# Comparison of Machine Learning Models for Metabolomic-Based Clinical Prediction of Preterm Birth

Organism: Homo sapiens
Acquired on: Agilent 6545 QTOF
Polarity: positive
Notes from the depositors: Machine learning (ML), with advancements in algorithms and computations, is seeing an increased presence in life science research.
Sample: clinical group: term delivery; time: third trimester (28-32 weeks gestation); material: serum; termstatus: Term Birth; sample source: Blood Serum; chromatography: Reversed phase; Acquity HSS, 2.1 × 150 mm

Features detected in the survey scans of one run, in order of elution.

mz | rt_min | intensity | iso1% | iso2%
107.541 | 2.96 | 8.7e2 | - | -
219.054 | 2.97 | 1.5e3 | - | -
279.074 | 2.97 | 9.3e2 | - | -
117.039 | 2.97 | 9.9e2 | - | -
181.047 | 2.98 | 1.4e3 | - | -
158.154 | 2.98 | 4.8e2 | - | -
273.094 | 2.98 | 1.1e3 | - | -
108.081 | 2.98 | 7.7e2 | - | -
220.117 | 2.98 | 6.8e2 | - | -
105.935 | 2.98 | 5.9e2 | - | -
125.107 | 2.99 | 3.0e3 | - | -
116.070 | 2.99 | 2.2e3 | - | -
264.614 | 2.99 | 1.6e3 | 34 | -
230.175 | 2.99 | 8.3e2 | - | -
379.710 | 2.99 | 2.6e3 | 42 | -
176.068 | 2.99 | 6.2e2 | - | -
309.142 | 2.99 | 4.6e2 | - | -
228.120 | 3.00 | 1.9e3 | - | -
242.100 | 3.00 | 1.0e3 | - | -
211.094 | 3.01 | 1.7e3 | - | -
395.178 | 3.01 | 7.2e2 | - | -
122.019 | 3.01 | 6.8e2 | - | -
207.024 | 3.01 | 4.8e2 | - | -
245.099 | 3.02 | 2.8e3 | - | -
180.063 | 3.02 | 1.1e3 | - | -
337.172 | 3.02 | 7.6e2 | - | -
305.120 | 3.02 | 2.3e3 | 16 | -
437.311 | 3.02 | 1.4e3 | - | -
231.084 | 3.02 | 1.3e3 | - | -
121.521 | 3.02 | 5.7e2 | - | -
223.108 | 3.03 | 9.2e2 | - | -
249.159 | 3.03 | 8.0e2 | - | -
289.125 | 3.03 | 1.3e3 | - | -
146.118 | 3.04 | 1.4e3 | - | -
226.105 | 3.04 | 2.1e3 | - | -
173.078 | 3.04 | 7.0e2 | - | -
232.154 | 3.05 | 2.5e3 | 14 | -
102.970 | 3.05 | 5.7e2 | - | -
167.067 | 3.06 | 1.9e3 | - | -
225.110 | 3.06 | 5.1e2 | - | -
210.074 | 3.06 | 4.9e2 | - | -
183.074 | 3.07 | 2.3e3 | - | -
257.099 | 3.07 | 1.6e3 | - | -
254.099 | 3.07 | 4.6e2 | - | -
70.013 | 3.07 | 2.1e3 | - | -
96.960 | 3.07 | 4.9e2 | - | -
171.099 | 3.08 | 3.5e3 | - | -
84.959 | 3.08 | 2.8e3 | - | -
176.073 | 3.08 | 1.3e3 | - | -
229.068 | 3.08 | 3.4e3 | 12 | -
185.079 | 3.08 | 2.2e3 | - | -
151.040 | 3.08 | 6.4e2 | - | -
293.147 | 3.08 | 5.3e2 | - | -
271.041 | 3.08 | 4.6e2 | - | -
156.036 | 3.09 | 5.0e2 | - | -
201.073 | 3.09 | 2.2e3 | - | -
432.223 | 3.09 | 1.3e3 | - | -
169.097 | 3.09 | 1.0e3 | - | -
279.132 | 3.09 | 8.0e2 | - | -
376.231 | 3.09 | 5.0e2 | - | -
465.246 | 3.09 | 5.0e2 | - | -
130.526 | 3.09 | 4.8e2 | - | -
239.089 | 3.10 | 8.9e2 | - | -
259.115 | 3.12 | 8.9e2 | - | -
144.102 | 3.12 | 7.0e2 | - | -
244.190 | 3.12 | 7.6e2 | - | -
129.554 | 3.13 | 7.4e2 | - | -
263.080 | 3.13 | 1.2e3 | - | -
109.041 | 3.13 | 7.9e2 | - | -
198.081 | 3.14 | 9.3e2 | - | -
110.060 | 3.14 | 6.3e2 | - | -
106.516 | 3.14 | 5.0e2 | - | -
251.055 | 3.14 | 4.9e2 | - | -
107.541 | 3.15 | 1.4e3 | - | -
253.152 | 3.15 | 6.0e2 | - | -
87.028 | 3.15 | 9.7e2 | - | -
282.131 | 3.15 | 4.6e2 | - | -
133.051 | 3.16 | 7.3e2 | - | -
124.076 | 3.16 | 6.4e2 | - | -
207.024 | 3.17 | 1.2e3 | - | -
263.137 | 3.17 | 6.1e2 | - | -
144.081 | 3.17 | 5.6e2 | - | -
219.054 | 3.17 | 3.2e3 | - | -
224.089 | 3.17 | 1.9e3 | - | -
195.110 | 3.18 | 1.5e3 | - | -
178.123 | 3.18 | 6.7e2 | - | -
471.230 | 3.18 | 6.3e2 | - | -
332.206 | 3.18 | 5.5e2 | - | -
227.139 | 3.19 | 3.1e3 | 12 | -
213.073 | 3.19 | 2.6e3 | - | -
152.107 | 3.19 | 7.1e2 | - | -
176.128 | 3.20 | 9.1e2 | - | -
242.100 | 3.20 | 6.8e2 | - | -
186.046 | 3.20 | 5.3e2 | - | -
287.109 | 3.20 | 1.0e3 | - | -
193.084 | 3.20 | 5.4e2 | - | -
185.128 | 3.21 | 2.8e3 | - | -
88.509 | 3.21 | 6.6e2 | - | -
100.112 | 3.21 | 1.8e3 | - | -
379.183 | 3.21 | 6.6e2 | - | -
